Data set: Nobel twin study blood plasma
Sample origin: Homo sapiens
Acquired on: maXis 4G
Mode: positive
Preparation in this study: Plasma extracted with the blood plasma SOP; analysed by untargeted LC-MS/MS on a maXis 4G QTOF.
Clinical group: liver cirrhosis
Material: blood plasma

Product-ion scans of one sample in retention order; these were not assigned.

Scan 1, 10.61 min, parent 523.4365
{"data": [[523.4368, 94], [521.3886, 31], [503.4173, 89], [467.3920, 30], [391.3526, 48], [377.3900, 37], [184.0741, 64], [147.1143, 30], [129.0545, 100], [111.0444, 57]]}

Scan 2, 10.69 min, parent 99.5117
{"data": [[98.0056, 36], [97.1083, 9], [97.0091, 100], [88.9999, 14], [88.0038, 44], [83.0507, 7], [80.9969, 8], [78.9952, 7]]}

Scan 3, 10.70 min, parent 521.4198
{"data": [[521.4222, 59], [519.4036, 63], [518.3976, 60], [505.4242, 38], [503.4093, 100], [501.3863, 36], [279.2310, 28], [133.1031, 27], [123.1184, 27], [95.0824, 26]]}

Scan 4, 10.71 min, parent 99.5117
{"data": [[98.0077, 10], [97.0083, 100], [89.0017, 15], [88.9058, 8], [88.0026, 64], [83.9965, 7]]}

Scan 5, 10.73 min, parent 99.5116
{"data": [[98.0054, 14], [97.0088, 100], [88.0036, 97], [83.9951, 7], [78.9969, 5]]}

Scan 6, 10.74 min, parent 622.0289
{"data": [[622.0312, 100], [620.4875, 9], [620.4260, 5], [619.4876, 12], [618.4984, 12], [540.0009, 5], [455.9910, 7], [425.2242, 5], [393.9593, 5], [332.9379, 8]]}

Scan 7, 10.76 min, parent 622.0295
{"data": [[622.0256, 100], [620.5016, 6], [619.4036, 7], [618.4683, 15], [558.0140, 14], [393.9647, 7], [367.8685, 6], [269.9354, 8], [254.9299, 6], [229.9216, 8]]}

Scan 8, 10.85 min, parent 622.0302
{"data": [[622.0325, 100], [619.4622, 17], [618.4709, 25], [247.9293, 9], [245.9364, 6], [227.9274, 7], [212.9124, 7], [184.0670, 8], [171.0800, 6], [167.9413, 6]]}

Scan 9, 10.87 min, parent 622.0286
{"data": [[622.0267, 100], [620.5237, 7], [620.4879, 13], [619.4910, 10], [618.4776, 46], [558.0252, 10], [539.9955, 11], [287.9565, 7], [274.9349, 6], [142.9794, 6]]}

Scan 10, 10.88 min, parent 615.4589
{"data": [[615.4617, 100], [613.9033, 3], [613.4468, 11], [599.4551, 3], [339.2468, 5], [338.2359, 6], [337.2367, 31], [335.2191, 6], [219.1091, 3], [184.0729, 3]]}

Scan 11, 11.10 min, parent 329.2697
{"data": [[327.3357, 10], [264.2753, 13], [237.2375, 13], [236.2373, 42], [236.1951, 6], [207.1337, 5], [184.0726, 100], [124.9995, 9], [104.1076, 6], [79.0456, 5]]}

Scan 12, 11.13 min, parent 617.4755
{"data": [[617.4775, 100], [615.4598, 19], [615.3903, 2], [579.3663, 1], [475.9873, 2], [339.2486, 6], [338.2399, 1], [337.2320, 4], [336.2204, 2], [181.0536, 1]]}

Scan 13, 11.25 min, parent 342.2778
{"data": [[263.2534, 8], [262.2529, 58], [184.0729, 100], [124.9980, 11], [97.1029, 6]]}

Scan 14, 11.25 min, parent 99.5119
{"data": [[98.0074, 21], [97.0076, 35], [96.9658, 14], [88.0038, 100], [78.9977, 26], [76.9677, 9]]}

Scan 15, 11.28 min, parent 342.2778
{"data": [[263.2524, 10], [262.2530, 69], [256.2657, 9], [185.0769, 8], [184.0728, 100], [124.9986, 14], [104.1059, 4], [86.0949, 9]]}

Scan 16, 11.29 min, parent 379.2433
{"data": [[379.2443, 52], [371.7362, 7], [371.2354, 12], [370.7415, 8], [370.2383, 46], [318.1692, 8], [252.1229, 7], [251.1234, 13], [185.0766, 16], [184.0724, 100]]}

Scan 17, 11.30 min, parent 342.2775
{"data": [[342.2763, 13], [271.2448, 4], [263.2609, 7], [262.2531, 66], [256.2621, 6], [185.0744, 4], [184.0726, 100], [97.1002, 6], [81.0692, 5]]}

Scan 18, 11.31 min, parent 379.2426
{"data": [[379.2422, 40], [370.7376, 17], [370.2383, 26], [318.1742, 15], [252.1198, 9], [251.1225, 10], [185.0742, 10], [184.0735, 100], [125.0025, 6], [86.0950, 8]]}

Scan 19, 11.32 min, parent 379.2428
{"data": [[379.2436, 53], [371.2332, 13], [370.7341, 8], [370.2380, 30], [318.1670, 8], [273.9940, 7], [260.2375, 7], [251.1220, 19], [184.0736, 100], [125.0006, 9]]}

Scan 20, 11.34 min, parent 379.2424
{"data": [[379.2436, 61], [371.2379, 19], [370.2368, 45], [255.9874, 8], [252.1266, 8], [251.1212, 9], [234.2220, 8], [185.0729, 13], [184.0744, 100], [102.0900, 9]]}

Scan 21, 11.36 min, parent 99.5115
{"data": [[97.0082, 69], [93.9995, 17], [88.0040, 100], [83.9999, 21], [79.9941, 14], [78.9978, 24]]}

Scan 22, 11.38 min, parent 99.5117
{"data": [[98.0090, 35], [97.0085, 100], [88.9977, 23], [88.0042, 67], [78.9980, 62]]}

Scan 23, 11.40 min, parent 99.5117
{"data": [[98.0036, 27], [97.0295, 11], [97.0089, 100], [92.9420, 7], [89.0029, 20], [88.0033, 37], [78.9972, 41]]}

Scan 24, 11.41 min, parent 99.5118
{"data": [[98.0074, 37], [97.0102, 77], [89.0020, 23], [88.0032, 100], [83.9940, 13], [78.9978, 34]]}

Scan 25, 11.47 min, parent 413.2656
{"data": [[413.2692, 100], [392.2201, 5], [391.2071, 6], [369.1585, 7], [363.7109, 5], [190.0182, 5], [184.0742, 10], [172.9788, 6], [149.1317, 5], [124.9966, 7]]}

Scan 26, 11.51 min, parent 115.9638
{"data": [[115.9634, 100], [102.9392, 7]]}

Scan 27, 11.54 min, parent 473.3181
{"data": [[473.3177, 54], [418.2517, 9], [417.2569, 59], [362.1989, 27], [361.1925, 100], [306.1338, 7], [305.1306, 53], [250.0703, 13], [249.0662, 47], [81.0678, 7]]}

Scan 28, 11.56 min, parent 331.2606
{"data": [[331.2620, 100], [272.8813, 8], [254.1425, 9], [243.9305, 12], [239.2381, 8], [195.0239, 9], [185.0770, 8], [166.0978, 9], [162.9871, 10], [114.8391, 8]]}

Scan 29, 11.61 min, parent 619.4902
{"data": [[619.4919, 100], [617.4731, 26], [535.3257, 2], [340.2530, 6], [339.2502, 44], [337.2355, 6], [329.9665, 2], [184.0747, 2]]}

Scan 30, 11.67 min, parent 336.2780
{"data": [[336.2775, 17], [293.2462, 14], [250.2552, 57], [185.0769, 17], [184.0721, 100], [167.0518, 8], [156.1406, 12], [125.0264, 10], [86.0950, 14], [82.0673, 8]]}

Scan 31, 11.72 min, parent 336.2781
{"data": [[325.2186, 16], [291.1872, 12], [251.2553, 19], [250.2549, 53], [207.1733, 12], [185.0739, 24], [184.0737, 100], [149.1303, 11], [109.0992, 19], [97.1025, 11]]}

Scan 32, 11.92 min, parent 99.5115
{"data": [[98.0046, 28], [97.0096, 81], [89.0028, 38], [88.0042, 74], [78.9989, 100]]}

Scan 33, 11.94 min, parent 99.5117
{"data": [[98.0072, 21], [97.0086, 100], [88.0056, 68], [78.9971, 44]]}

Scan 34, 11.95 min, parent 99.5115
{"data": [[98.0099, 24], [97.0088, 100], [90.9898, 13], [88.9994, 19], [88.0035, 53], [79.0023, 22]]}

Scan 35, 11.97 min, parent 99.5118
{"data": [[98.0064, 7], [97.0659, 5], [97.0084, 100], [96.9225, 6], [89.0013, 11], [88.0044, 73], [84.9418, 6], [83.9977, 13], [78.9992, 19]]}

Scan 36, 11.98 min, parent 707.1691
{"data": [[707.1676, 100], [704.5762, 13], [703.5651, 13], [373.0984, 9], [372.1089, 6], [357.0677, 6], [287.0087, 7], [208.0318, 6], [185.0737, 11], [184.0736, 90]]}

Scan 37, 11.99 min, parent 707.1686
{"data": [[707.1672, 100], [704.5814, 7], [703.5787, 8], [373.1039, 12], [372.1081, 10], [371.1087, 9], [357.0706, 10], [223.0631, 10], [184.0723, 99], [125.0016, 7]]}

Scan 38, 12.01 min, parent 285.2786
{"data": [[285.2808, 85], [279.9047, 16], [275.2586, 26], [263.8865, 11], [261.8940, 16], [258.2542, 8], [257.2494, 100], [243.8816, 11], [103.0742, 10], [89.0595, 15]]}

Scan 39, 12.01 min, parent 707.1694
{"data": [[707.1682, 31], [705.5792, 5], [703.5679, 17], [357.0708, 6], [298.0855, 5], [285.0123, 6], [240.1017, 5], [223.0601, 5], [185.0759, 14], [184.0726, 100]]}

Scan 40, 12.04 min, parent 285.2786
{"data": [[285.2798, 89], [279.8985, 9], [276.2631, 8], [275.2556, 34], [261.8958, 13], [258.2530, 26], [257.2484, 100], [233.9027, 9], [230.8750, 6], [85.1001, 7]]}

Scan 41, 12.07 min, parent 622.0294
{"data": [[622.0287, 69], [620.4939, 38], [619.4930, 100], [619.4213, 8], [618.4700, 8], [477.9943, 6], [340.2616, 7], [339.2503, 42], [265.9457, 6], [226.9124, 5]]}

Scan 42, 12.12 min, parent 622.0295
{"data": [[622.0276, 100], [620.4946, 38], [619.4927, 61], [618.4821, 10], [539.9774, 6], [340.2496, 10], [339.2478, 38], [289.9421, 6], [243.9400, 6], [194.1363, 6]]}

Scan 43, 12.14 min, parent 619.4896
{"data": [[619.4938, 100], [617.4806, 31], [616.3796, 9], [540.0087, 19], [455.9863, 16], [416.9553, 8], [339.2490, 46], [338.1628, 12], [337.2338, 8], [187.0031, 9]]}

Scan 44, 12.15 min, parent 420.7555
{"data": [[420.7502, 52], [363.1751, 25], [337.1712, 34], [334.1701, 21], [229.0368, 21], [199.1542, 21], [184.0722, 100], [163.0082, 41], [149.0232, 55], [125.0007, 48]]}

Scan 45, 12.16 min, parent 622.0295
{"data": [[622.0272, 100], [620.4901, 7], [619.4881, 19], [619.4470, 8], [540.0044, 16], [494.0026, 6], [393.9687, 6], [340.2455, 6], [339.2548, 7], [290.9294, 6]]}

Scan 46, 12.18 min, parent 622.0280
{"data": [[622.0305, 100], [620.4993, 12], [619.4919, 21], [619.3401, 6], [618.4661, 6], [540.0032, 11], [475.9904, 9], [331.9577, 7], [227.9224, 5], [104.1099, 5]]}

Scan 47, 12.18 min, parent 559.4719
{"data": [[559.4760, 100], [557.4636, 17], [545.4982, 23], [541.4589, 18], [523.4581, 12], [377.3453, 10], [189.1662, 13], [137.1335, 11], [109.1018, 14], [81.0702, 12]]}

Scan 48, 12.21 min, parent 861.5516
{"data": [[731.4229, 28], [693.3624, 52], [637.3079, 42], [528.3041, 52], [527.2958, 68], [471.2384, 87], [415.1741, 78], [219.1729, 38], [184.0722, 76], [163.1111, 100]]}

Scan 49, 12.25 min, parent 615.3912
{"data": [[615.3892, 12], [613.4813, 23], [339.1646, 24], [338.1742, 15], [337.1649, 100], [279.2274, 23], [273.0795, 8], [191.0000, 7], [187.0001, 8], [123.1146, 9]]}

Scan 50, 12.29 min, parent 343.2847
{"data": [[333.8243, 8], [285.2793, 7], [284.8233, 8], [264.2681, 100], [264.2386, 9], [256.2667, 15], [185.0764, 10], [184.0739, 88], [183.0670, 7], [125.0009, 16]]}

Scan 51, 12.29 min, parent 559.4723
{"data": [[559.4731, 100], [557.4443, 14], [545.4969, 17], [541.4587, 15], [537.6722, 11], [279.2372, 12], [235.1708, 8], [173.1298, 10], [149.1336, 10], [121.1039, 8]]}

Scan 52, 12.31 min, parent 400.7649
{"data": [[390.7550, 18], [390.2539, 32], [389.7561, 37], [389.2540, 69], [381.2468, 16], [380.7532, 22], [380.2522, 38], [372.2394, 10], [371.7401, 12], [184.0719, 100]]}

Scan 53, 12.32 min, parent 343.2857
{"data": [[265.2733, 13], [264.2688, 51], [186.0773, 5], [185.0816, 5], [184.0729, 100], [86.0961, 8]]}

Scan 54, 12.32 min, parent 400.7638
{"data": [[390.2499, 21], [389.7551, 17], [389.2560, 52], [381.2484, 12], [380.7537, 19], [380.2558, 28], [371.7482, 7], [371.2455, 21], [295.1546, 9], [184.0727, 100]]}

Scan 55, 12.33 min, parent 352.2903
{"data": [[343.2833, 13], [265.2725, 10], [264.2684, 57], [185.0756, 5], [184.0727, 100], [124.9994, 8], [86.0958, 5]]}

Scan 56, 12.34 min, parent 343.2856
{"data": [[343.2847, 9], [265.2720, 15], [264.2686, 87], [256.2627, 7], [236.2353, 5], [185.0763, 9], [184.0732, 100], [124.9967, 10], [109.1010, 5], [86.0967, 7]]}

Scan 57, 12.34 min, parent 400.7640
{"data": [[390.2569, 30], [389.7578, 32], [389.2567, 57], [381.2461, 17], [380.7537, 19], [380.2539, 18], [372.2494, 14], [371.7476, 13], [371.2448, 15], [184.0726, 100]]}

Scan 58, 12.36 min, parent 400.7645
{"data": [[390.7546, 15], [390.2475, 22], [389.7578, 30], [389.2569, 73], [380.2508, 30], [371.7484, 13], [371.2444, 28], [294.1576, 13], [293.1538, 15], [184.0718, 100]]}

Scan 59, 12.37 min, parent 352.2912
{"data": [[343.7882, 7], [343.2862, 15], [265.2720, 14], [264.2686, 57], [185.0746, 7], [184.0729, 100], [124.9989, 5]]}

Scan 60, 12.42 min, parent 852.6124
{"data": [[852.6155, 6], [835.6091, 7], [834.5981, 18], [833.5905, 6], [832.5839, 10], [807.9951, 11], [666.5078, 5], [184.0730, 100], [125.0004, 8]]}

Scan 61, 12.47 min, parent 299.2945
{"data": [[299.2953, 100], [297.0318, 2], [269.9283, 2], [241.2236, 2], [197.0913, 2], [181.1573, 3], [163.1466, 2], [129.0936, 2], [103.0746, 3], [97.0994, 2]]}

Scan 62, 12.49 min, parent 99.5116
{"data": [[98.0042, 18], [97.0080, 100], [92.9988, 9], [88.0021, 66], [84.9961, 7], [84.0007, 10], [78.9972, 7]]}

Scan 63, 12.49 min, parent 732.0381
{"data": [[732.0328, 5], [521.2720, 4], [185.0767, 9], [184.0723, 100], [124.9991, 7]]}

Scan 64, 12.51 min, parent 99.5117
{"data": [[98.0043, 30], [97.0092, 100], [90.8813, 11], [89.9959, 9], [88.0043, 42], [78.9997, 11]]}

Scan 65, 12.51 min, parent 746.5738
{"data": [[746.5735, 21], [744.6014, 4], [743.5770, 7], [607.5104, 9], [388.2567, 6], [361.2731, 16], [186.0795, 6], [185.0750, 5], [184.0727, 100], [124.9981, 11]]}

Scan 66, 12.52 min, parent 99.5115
{"data": [[97.0099, 100], [93.0007, 8], [89.0013, 12], [88.0052, 43], [87.9849, 8], [86.9314, 5], [78.9972, 22]]}

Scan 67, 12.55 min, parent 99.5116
{"data": [[98.0066, 33], [97.0086, 100], [89.0023, 15], [88.0028, 58], [84.9927, 10], [79.9967, 7], [78.9972, 20]]}

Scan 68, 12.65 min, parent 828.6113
{"data": [[825.4855, 8], [811.6060, 6], [810.6006, 12], [809.5825, 6], [808.5854, 10], [305.9805, 9], [185.0760, 6], [184.0729, 100], [124.9993, 5]]}

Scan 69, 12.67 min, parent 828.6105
{"data": [[825.4829, 6], [811.6042, 6], [810.6011, 13], [809.5919, 5], [808.5831, 11], [305.9804, 9], [185.0759, 5], [184.0729, 100], [124.9990, 7]]}

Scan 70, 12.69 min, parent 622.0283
{"data": [[622.0261, 100], [540.0043, 13], [413.9773, 7], [331.9478, 8], [311.9464, 11], [309.9484, 9], [274.9271, 6], [269.9365, 7], [248.9177, 7], [245.9329, 6]]}

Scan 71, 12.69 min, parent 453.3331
{"data": [[453.3325, 100], [451.2894, 22], [451.1768, 9], [450.2969, 10], [441.2195, 10], [429.6889, 11], [428.1910, 9], [205.0468, 16], [187.0358, 73], [182.0275, 9]]}

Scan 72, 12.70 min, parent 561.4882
{"data": [[561.4874, 100], [559.5139, 27], [559.4743, 22], [390.2568, 13], [307.2626, 15], [265.0697, 11], [184.0728, 17], [177.1670, 11], [163.1092, 12], [95.0852, 11]]}

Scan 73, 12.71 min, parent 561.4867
{"data": [[561.4845, 100], [559.4828, 27], [543.4722, 17], [525.4549, 12], [462.4191, 10], [323.9187, 12], [279.2403, 17], [168.0387, 23], [135.1143, 17], [105.0713, 11]]}

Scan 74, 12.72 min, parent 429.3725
{"data": [[429.3735, 100], [233.1535, 3], [219.1373, 3], [205.1221, 4], [191.1064, 4], [177.0905, 5], [166.0942, 4], [165.0902, 39], [163.1114, 6], [149.0960, 3]]}

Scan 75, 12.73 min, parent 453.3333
{"data": [[453.3344, 100], [450.2954, 5], [205.0444, 5], [188.0395, 5], [187.0360, 79], [184.0720, 4], [161.1307, 4]]}

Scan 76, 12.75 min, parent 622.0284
{"data": [[622.0273, 100], [620.4280, 5], [558.0223, 7], [540.0029, 8], [455.9861, 6], [331.9454, 7], [245.9326, 6], [243.9395, 8], [223.9332, 5], [206.9710, 7]]}

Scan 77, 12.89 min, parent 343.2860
{"data": [[343.2859, 10], [265.2725, 22], [264.2673, 100], [256.2645, 13], [254.0993, 7], [236.2336, 9], [184.0728, 84], [124.9967, 6], [95.0832, 7], [86.0938, 8]]}

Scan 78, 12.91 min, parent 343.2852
{"data": [[343.2823, 15], [265.2715, 7], [264.2713, 29], [256.2665, 5], [254.1359, 6], [236.2421, 5], [184.0733, 100], [181.0721, 5], [124.9964, 9], [97.1050, 6]]}

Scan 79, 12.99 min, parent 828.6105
{"data": [[826.5950, 6], [825.4821, 6], [811.6069, 6], [810.6053, 14], [809.5845, 7], [808.5905, 16], [305.9789, 6], [185.0744, 6], [184.0731, 100], [146.9818, 4]]}

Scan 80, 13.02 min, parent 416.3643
{"data": [[416.3646, 100], [205.1184, 4], [191.1044, 14], [177.0870, 3], [163.0028, 4], [152.0808, 13], [151.0742, 75], [150.0646, 11], [135.0791, 4], [80.9474, 4]]}

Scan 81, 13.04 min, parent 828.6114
{"data": [[828.6064, 5], [826.5967, 7], [826.4865, 7], [825.4855, 11], [810.6016, 20], [809.5831, 6], [808.5853, 9], [305.9796, 16], [184.0725, 100], [124.9984, 5]]}

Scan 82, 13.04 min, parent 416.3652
{"data": [[416.3667, 100], [239.0488, 9], [207.2116, 11], [191.1045, 18], [177.0889, 19], [164.0765, 8], [152.0778, 9], [151.0747, 94], [150.0675, 10], [80.9478, 19]]}

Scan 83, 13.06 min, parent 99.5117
{"data": [[98.0027, 100], [97.0092, 74], [89.0033, 34], [88.0037, 98], [78.9959, 21]]}

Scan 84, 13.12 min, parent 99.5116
{"data": [[97.0077, 100], [88.0033, 45], [78.9975, 10]]}

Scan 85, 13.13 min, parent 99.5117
{"data": [[97.9977, 14], [97.0099, 100], [96.9938, 18], [89.0466, 15], [88.0046, 71], [83.9966, 12], [79.0756, 17], [79.0004, 47], [76.9371, 14]]}

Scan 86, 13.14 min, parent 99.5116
{"data": [[98.0058, 12], [97.0095, 100], [90.9588, 11], [89.0017, 10], [88.0042, 71], [83.9960, 9]]}

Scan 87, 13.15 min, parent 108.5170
{"data": [[108.5132, 100], [108.0645, 52]]}

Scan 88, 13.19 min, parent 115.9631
{"data": [[115.9629, 100], [99.0433, 7], [91.9677, 6], [77.9428, 8]]}

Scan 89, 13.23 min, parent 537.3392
{"data": [[537.3412, 100], [494.2901, 8], [489.8054, 22], [372.1130, 9], [282.2792, 34], [267.0335, 7], [218.0767, 7], [204.0867, 8], [199.0911, 9], [80.9494, 7]]}

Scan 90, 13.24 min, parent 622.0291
{"data": [[622.0307, 100], [620.4896, 12], [619.4476, 9], [619.4109, 8], [540.0168, 8], [350.9969, 9], [290.9254, 12], [269.9371, 9], [228.9116, 9], [206.9694, 11]]}

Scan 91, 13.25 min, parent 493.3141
{"data": [[493.3112, 100], [491.3299, 7], [331.1707, 9], [318.7852, 6], [190.8893, 6], [185.0410, 6], [184.0760, 18], [165.0904, 5], [127.0339, 6], [99.0718, 5]]}

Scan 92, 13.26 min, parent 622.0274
{"data": [[622.0298, 100], [620.4755, 8], [619.5005, 6], [619.4565, 6], [558.0178, 9], [540.0014, 7], [393.9731, 7], [373.9724, 7], [274.9347, 6], [227.9213, 8]]}

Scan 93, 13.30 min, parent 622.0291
{"data": [[622.0315, 100], [619.4644, 5], [619.3377, 5], [540.0142, 12], [393.9659, 7], [281.2712, 4], [269.9373, 4], [212.9161, 5], [206.9744, 4], [190.9041, 4]]}

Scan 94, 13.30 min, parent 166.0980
{"data": [[166.0988, 100], [148.0840, 7], [138.1007, 8], [126.0750, 5], [125.0780, 19], [124.9620, 7], [124.0885, 26], [123.0019, 6], [84.0629, 5], [83.0586, 9]]}

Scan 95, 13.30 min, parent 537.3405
{"data": [[537.3375, 100], [517.5280, 8], [501.4976, 5], [489.8041, 5], [408.7863, 4], [373.1975, 5], [285.8293, 6], [190.9040, 6], [172.8576, 5], [115.9648, 5]]}

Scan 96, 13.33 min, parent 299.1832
{"data": [[299.1857, 100], [256.2718, 9], [226.8988, 7], [202.8955, 8], [184.8885, 7], [174.8637, 9], [172.1119, 8], [132.0868, 8], [126.9681, 10], [90.9766, 8]]}

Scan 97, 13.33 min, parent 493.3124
{"data": [[493.3110, 100], [491.2285, 8], [489.8083, 8], [367.1839, 8], [320.2710, 7], [246.1183, 7], [245.8488, 8], [224.8641, 7], [123.0498, 8], [95.0818, 11]]}

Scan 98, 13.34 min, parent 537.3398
{"data": [[537.3419, 100], [489.8165, 13], [471.8110, 6], [377.1721, 6], [318.7916, 6], [282.2777, 8], [225.1025, 4], [218.8702, 4], [123.1184, 4], [123.0424, 4]]}

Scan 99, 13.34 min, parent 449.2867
{"data": [[449.2862, 100], [447.2727, 11], [436.2176, 6], [421.2113, 6], [387.6535, 7], [342.7781, 6], [331.0804, 7], [310.3098, 8], [306.0934, 6], [123.1157, 6]]}

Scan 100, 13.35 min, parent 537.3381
{"data": [[537.3394, 100], [535.3175, 6], [518.4445, 6], [489.8127, 11], [371.0982, 5], [283.1168, 8], [282.2739, 10], [274.7989, 5], [119.9535, 6], [111.1156, 6]]}
